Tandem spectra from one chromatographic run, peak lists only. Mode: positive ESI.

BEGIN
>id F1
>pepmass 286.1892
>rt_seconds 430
Peak m/z & Intensity (%) \\
284.3382 & 100.0 \\
284.2977 & 47.8 \\
253.1032 & 56.5 \\
252.1131 & 64.1 \\
242.1451 & 69.6 \\
229.1973 & 51.1 \\
228.1168 & 57.6 \\
207.9784 & 54.3 \\
173.0912 & 47.8 \\
155.0359 & 48.9 \\
141.0191 & 46.8 \\
139.1205 & 46.8 \\
135.1189 & 46.8 \\
104.0805 & 53.2 \\
END

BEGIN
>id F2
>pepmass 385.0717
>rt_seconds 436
Peak m/z & Intensity (%) \\
383.2249 & 7.8 \\
339.1888 & 17.8 \\
337.0598 & 6.6 \\
315.1943 & 10.2 \\
299.1903 & 14.8 \\
298.1907 & 100.0 \\
297.1906 & 6.9 \\
261.1486 & 11.2 \\
258.1562 & 7.9 \\
257.1519 & 31.0 \\
217.1170 & 13.1 \\
215.1197 & 7.1 \\
191.1066 & 8.1 \\
177.0920 & 6.4 \\
END

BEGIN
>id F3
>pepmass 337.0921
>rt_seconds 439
Peak m/z & Intensity (%) \\
319.2339 & 11.2 \\
278.1824 & 17.1 \\
277.1779 & 100.0 \\
263.1629 & 7.6 \\
252.8880 & 8.0 \\
250.1468 & 8.1 \\
249.1476 & 17.6 \\
248.1717 & 8.1 \\
222.1207 & 7.5 \\
207.1366 & 8.6 \\
181.1149 & 7.5 \\
180.1144 & 8.8 \\
163.1151 & 11.4 \\
129.0712 & 7.8 \\
END

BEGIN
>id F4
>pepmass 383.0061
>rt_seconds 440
Peak m/z & Intensity (%) \\
381.2459 & 13.6 \\
381.1950 & 18.8 \\
367.2218 & 21.2 \\
340.2065 & 15.0 \\
339.1893 & 100.0 \\
338.9146 & 13.1 \\
327.1914 & 19.5 \\
298.1864 & 15.5 \\
258.1620 & 17.9 \\
248.1499 & 12.1 \\
247.1288 & 12.9 \\
220.8349 & 12.1 \\
215.0584 & 14.0 \\
139.0712 & 12.9 \\
END

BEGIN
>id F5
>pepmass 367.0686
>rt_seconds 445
Peak m/z & Intensity (%) \\
365.1319 & 69.2 \\
328.2167 & 66.2 \\
319.9152 & 84.6 \\
317.2119 & 89.3 \\
303.1321 & 63.1 \\
288.0462 & 66.2 \\
286.3096 & 100.0 \\
225.1082 & 63.1 \\
220.1046 & 66.2 \\
174.1004 & 64.6 \\
170.1029 & 72.3 \\
165.1324 & 66.2 \\
149.0283 & 69.2 \\
125.0595 & 76.9 \\
END

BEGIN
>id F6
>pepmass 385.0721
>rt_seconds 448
Peak m/z & Intensity (%) \\
383.1693 & 99.9 \\
367.2230 & 11.9 \\
299.1561 & 8.4 \\
273.1880 & 8.1 \\
260.1342 & 14.3 \\
259.1310 & 99.1 \\
258.1605 & 7.9 \\
220.1045 & 9.7 \\
219.0999 & 100.0 \\
214.1259 & 10.9 \\
213.1230 & 19.7 \\
193.0892 & 8.0 \\
189.0882 & 10.0 \\
178.0975 & 13.5 \\
END

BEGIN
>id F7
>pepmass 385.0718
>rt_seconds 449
Peak m/z & Intensity (%) \\
383.1664 & 57.5 \\
335.2044 & 6.6 \\
299.1590 & 5.2 \\
292.1118 & 4.5 \\
261.1362 & 4.5 \\
259.1306 & 24.7 \\
229.1223 & 5.3 \\
220.1034 & 16.5 \\
219.1008 & 100.0 \\
218.1286 & 4.5 \\
213.1247 & 5.9 \\
191.1090 & 4.7 \\
178.0979 & 11.1 \\
159.1192 & 4.8 \\
END

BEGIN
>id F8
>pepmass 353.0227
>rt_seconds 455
Peak m/z & Intensity (%) \\
331.3028 & 22.2 \\
306.8729 & 15.6 \\
287.8983 & 15.9 \\
272.1000 & 33.8 \\
271.0941 & 100.0 \\
225.1296 & 13.9 \\
220.0018 & 18.2 \\
214.1692 & 15.0 \\
191.0992 & 14.5 \\
190.0249 & 17.9 \\
189.0159 & 78.7 \\
171.0092 & 16.8 \\
143.1162 & 13.3 \\
100.0770 & 15.3 \\
END

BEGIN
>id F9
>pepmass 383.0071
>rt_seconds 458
Peak m/z & Intensity (%) \\
381.2583 & 69.9 \\
380.3523 & 61.4 \\
349.1814 & 59.0 \\
343.2118 & 50.6 \\
335.2004 & 100.0 \\
322.2482 & 55.4 \\
313.2652 & 79.5 \\
309.2202 & 51.8 \\
291.0202 & 59.0 \\
219.1022 & 60.2 \\
212.0567 & 65.1 \\
191.0688 & 65.1 \\
150.0678 & 50.6 \\
136.1202 & 57.8 \\
END

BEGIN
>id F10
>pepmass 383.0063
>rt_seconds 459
Peak m/z & Intensity (%) \\
368.2272 & 30.1 \\
365.1613 & 29.4 \\
343.1639 & 29.4 \\
335.2011 & 100.0 \\
303.1603 & 31.5 \\
273.0367 & 28.8 \\
253.0999 & 34.9 \\
245.0837 & 28.8 \\
229.1128 & 47.9 \\
222.9102 & 32.2 \\
208.1304 & 28.8 \\
187.0678 & 30.8 \\
148.9897 & 35.6 \\
93.0700 & 38.3 \\
END

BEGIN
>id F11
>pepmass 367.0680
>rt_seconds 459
Peak m/z & Intensity (%) \\
287.2029 & 68.3 \\
286.3014 & 70.0 \\
270.9326 & 68.3 \\
229.0797 & 78.3 \\
221.8773 & 68.3 \\
215.1459 & 85.0 \\
214.9708 & 73.3 \\
211.1505 & 90.0 \\
187.1441 & 68.3 \\
187.1141 & 70.0 \\
161.0947 & 100.0 \\
156.0959 & 76.6 \\
133.0647 & 88.3 \\
105.0696 & 90.0 \\
END

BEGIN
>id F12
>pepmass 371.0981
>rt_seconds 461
Peak m/z & Intensity (%) \\
369.2781 & 58.8 \\
369.2379 & 85.3 \\
369.0868 & 54.4 \\
368.3492 & 69.1 \\
368.2330 & 60.3 \\
329.1841 & 64.7 \\
315.1348 & 55.9 \\
297.2289 & 64.7 \\
229.1669 & 52.9 \\
224.9651 & 58.8 \\
149.1281 & 75.0 \\
149.0965 & 55.9 \\
121.0953 & 100.0 \\
END

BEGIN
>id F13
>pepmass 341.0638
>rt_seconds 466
Peak m/z & Intensity (%) \\
339.3801 & 82.6 \\
327.2009 & 88.4 \\
325.2561 & 84.6 \\
320.2039 & 71.1 \\
313.2015 & 69.2 \\
282.9048 & 88.4 \\
277.2159 & 69.2 \\
261.1354 & 84.6 \\
261.0775 & 69.2 \\
237.0829 & 92.3 \\
209.0962 & 78.8 \\
188.9179 & 67.3 \\
134.9568 & 100.0 \\
133.0836 & 78.8 \\
END

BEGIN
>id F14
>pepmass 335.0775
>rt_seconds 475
Peak m/z & Intensity (%) \\
333.2192 & 78.1 \\
333.1540 & 57.5 \\
318.2093 & 57.5 \\
314.1959 & 100.0 \\
299.1951 & 60.3 \\
293.1859 & 76.7 \\
278.0850 & 71.2 \\
233.9462 & 67.1 \\
204.1754 & 64.4 \\
187.0896 & 60.3 \\
175.1475 & 67.1 \\
156.1331 & 57.5 \\
151.0912 & 61.6 \\
147.8549 & 60.3 \\
END

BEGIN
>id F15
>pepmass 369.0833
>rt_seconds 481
Peak m/z & Intensity (%) \\
367.2097 & 65.4 \\
351.2895 & 69.3 \\
325.1020 & 86.6 \\
322.1231 & 100.0 \\
311.2007 & 75.0 \\
297.1844 & 82.7 \\
293.9508 & 88.5 \\
281.0734 & 86.6 \\
251.2035 & 71.2 \\
243.9383 & 80.8 \\
208.1447 & 69.3 \\
177.1126 & 94.2 \\
155.1077 & 82.7 \\
143.0851 & 82.7 \\
END

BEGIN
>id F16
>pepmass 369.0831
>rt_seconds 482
Peak m/z & Intensity (%) \\
327.2049 & 73.2 \\
321.2395 & 89.3 \\
305.8625 & 91.1 \\
295.1534 & 82.1 \\
284.1417 & 69.7 \\
283.1796 & 66.1 \\
203.1019 & 76.8 \\
201.1212 & 69.7 \\
188.9892 & 75.0 \\
161.0633 & 100.0 \\
161.0204 & 69.7 \\
159.1443 & 78.6 \\
151.9707 & 80.4 \\
148.0800 & 75.0 \\
END

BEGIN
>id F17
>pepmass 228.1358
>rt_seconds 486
Peak m/z & Intensity (%) \\
205.1352 & 35.5 \\
198.1125 & 46.0 \\
198.0425 & 29.0 \\
186.9572 & 29.0 \\
185.1050 & 38.7 \\
179.1450 & 33.9 \\
173.1331 & 36.3 \\
170.0878 & 30.6 \\
163.9610 & 33.0 \\
158.9688 & 47.6 \\
158.9512 & 42.7 \\
145.9287 & 100.0 \\
143.0258 & 32.2 \\
105.9365 & 38.7 \\
END

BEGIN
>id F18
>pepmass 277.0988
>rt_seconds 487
Peak m/z & Intensity (%) \\
275.1118 & 42.7 \\
231.1747 & 100.0 \\
213.1630 & 94.2 \\
189.1616 & 68.4 \\
175.1424 & 38.3 \\
149.1347 & 47.6 \\
149.0934 & 34.5 \\
149.0228 & 36.4 \\
147.1160 & 44.7 \\
143.0829 & 35.0 \\
135.1165 & 79.1 \\
133.1013 & 61.2 \\
121.1023 & 90.3 \\
107.0855 & 35.0 \\
END

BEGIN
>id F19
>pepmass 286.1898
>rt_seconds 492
Peak m/z & Intensity (%) \\
284.2955 & 100.0 \\
284.1892 & 70.8 \\
259.1684 & 56.9 \\
256.8729 & 63.1 \\
254.1242 & 63.1 \\
244.2281 & 55.4 \\
228.2254 & 70.8 \\
227.1443 & 58.5 \\
220.9428 & 83.1 \\
217.1596 & 58.5 \\
191.0060 & 93.8 \\
184.8887 & 56.9 \\
171.1409 & 69.2 \\
142.1205 & 58.5 \\
END

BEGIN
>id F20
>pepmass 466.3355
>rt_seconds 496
Peak m/z & Intensity (%) \\
463.7742 & 100.0 \\
463.2811 & 62.8 \\
427.3864 & 52.3 \\
387.2499 & 51.2 \\
372.0641 & 51.2 \\
355.1724 & 71.0 \\
326.9061 & 58.1 \\
281.1569 & 54.7 \\
272.1461 & 51.2 \\
264.9350 & 62.8 \\
253.1822 & 58.1 \\
226.9535 & 53.5 \\
145.0177 & 57.0 \\
135.0749 & 53.5 \\
END

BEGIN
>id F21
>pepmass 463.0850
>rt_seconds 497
Peak m/z & Intensity (%) \\
461.3164 & 73.2 \\
461.2706 & 73.2 \\
459.8056 & 87.5 \\
444.8971 & 96.4 \\
393.1985 & 83.9 \\
372.1024 & 80.3 \\
371.1471 & 75.0 \\
351.1964 & 98.2 \\
323.1671 & 69.6 \\
320.2469 & 75.0 \\
271.1489 & 73.2 \\
193.1599 & 89.3 \\
158.9661 & 100.0 \\
138.0146 & 78.5 \\
END

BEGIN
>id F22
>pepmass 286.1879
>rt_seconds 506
Peak m/z & Intensity (%) \\
284.2965 & 100.0 \\
284.2086 & 48.3 \\
268.2593 & 42.1 \\
248.1560 & 43.9 \\
246.8878 & 43.0 \\
220.9333 & 71.1 \\
208.1677 & 41.2 \\
204.1895 & 52.6 \\
189.1314 & 50.0 \\
177.1629 & 48.3 \\
176.1471 & 50.0 \\
175.1553 & 48.3 \\
145.1039 & 48.3 \\
131.0878 & 43.9 \\
END

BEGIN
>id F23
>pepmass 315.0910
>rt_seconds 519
Peak m/z & Intensity (%) \\
313.2112 & 100.0 \\
283.8933 & 57.1 \\
277.2226 & 49.3 \\
239.1900 & 45.4 \\
228.2399 & 57.1 \\
201.0562 & 46.7 \\
197.1302 & 46.7 \\
180.0863 & 48.0 \\
175.1000 & 50.6 \\
160.1351 & 59.7 \\
END

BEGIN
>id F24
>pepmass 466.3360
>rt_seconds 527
Peak m/z & Intensity (%) \\
464.7735 & 61.9 \\
464.2988 & 94.4 \\
463.7747 & 78.9 \\
463.2798 & 74.6 \\
413.8268 & 64.8 \\
399.2521 & 71.8 \\
255.8398 & 61.9 \\
243.2860 & 100.0 \\
242.2902 & 74.6 \\
193.1599 & 61.9 \\
190.1017 & 85.9 \\
174.9289 & 76.1 \\
141.0899 & 60.5 \\
109.1001 & 70.4 \\
END

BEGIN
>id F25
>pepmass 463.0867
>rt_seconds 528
Peak m/z & Intensity (%) \\
461.2849 & 100.0 \\
460.3221 & 53.6 \\
447.4322 & 56.5 \\
393.2149 & 42.0 \\
389.2107 & 78.3 \\
384.1619 & 50.7 \\
377.3384 & 63.8 \\
295.1978 & 50.7 \\
284.0276 & 50.7 \\
227.1918 & 71.0 \\
220.9325 & 63.8 \\
197.0855 & 72.5 \\
END

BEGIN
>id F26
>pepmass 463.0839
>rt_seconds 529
Peak m/z & Intensity (%) \\
461.4380 & 84.2 \\
461.3576 & 70.2 \\
448.1698 & 77.2 \\
418.9976 & 100.0 \\
397.1397 & 73.7 \\
395.2104 & 71.9 \\
364.1904 & 86.0 \\
321.2526 & 77.2 \\
255.2039 & 75.4 \\
215.0907 & 86.0 \\
177.1235 & 68.4 \\
171.1174 & 68.4 \\
135.9579 & 75.4 \\
109.1023 & 75.4 \\
END

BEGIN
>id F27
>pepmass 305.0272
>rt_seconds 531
Peak m/z & Intensity (%) \\
303.2715 & 50.6 \\
303.1481 & 47.0 \\
303.1067 & 54.2 \\
238.9071 & 100.0 \\
212.2366 & 53.0 \\
205.1636 & 67.5 \\
175.1476 & 50.6 \\
107.0744 & 43.4 \\
END

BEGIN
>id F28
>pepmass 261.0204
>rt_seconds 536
Peak m/z & Intensity (%) \\
259.2796 & 31.2 \\
259.1169 & 100.0 \\
259.0776 & 52.2 \\
258.2815 & 31.9 \\
243.2176 & 39.9 \\
230.1170 & 32.6 \\
226.1549 & 39.9 \\
214.0816 & 31.2 \\
198.1374 & 30.4 \\
191.1128 & 29.0 \\
173.1067 & 29.0 \\
149.1354 & 32.6 \\
143.0708 & 34.8 \\
68.0324 & 29.0 \\
END

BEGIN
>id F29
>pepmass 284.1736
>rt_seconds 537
Peak m/z & Intensity (%) \\
282.1386 & 90.0 \\
267.2495 & 88.3 \\
267.1844 & 75.0 \\
224.9411 & 60.0 \\
223.9482 & 83.3 \\
219.9984 & 78.3 \\
177.1708 & 100.0 \\
163.1512 & 73.3 \\
157.1243 & 70.0 \\
107.0557 & 98.3 \\
93.8761 & 61.7 \\
END

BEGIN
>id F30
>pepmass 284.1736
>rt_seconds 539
Peak m/z & Intensity (%) \\
282.2761 & 70.9 \\
268.2597 & 80.7 \\
263.8932 & 69.4 \\
260.0564 & 72.6 \\
245.0154 & 100.0 \\
240.2319 & 67.7 \\
219.2203 & 87.1 \\
218.0137 & 75.8 \\
208.1048 & 66.1 \\
181.9477 & 67.7 \\
146.0768 & 88.7 \\
144.1348 & 70.9 \\
132.9966 & 87.1 \\
78.0332 & 85.5 \\
END

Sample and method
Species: Cyanobacteria
Mass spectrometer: maXis
Preparation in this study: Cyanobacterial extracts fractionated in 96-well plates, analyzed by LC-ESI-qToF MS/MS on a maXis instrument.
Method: LC-ESI-qToF MS/MS, maXis
Data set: Cyanobacteria
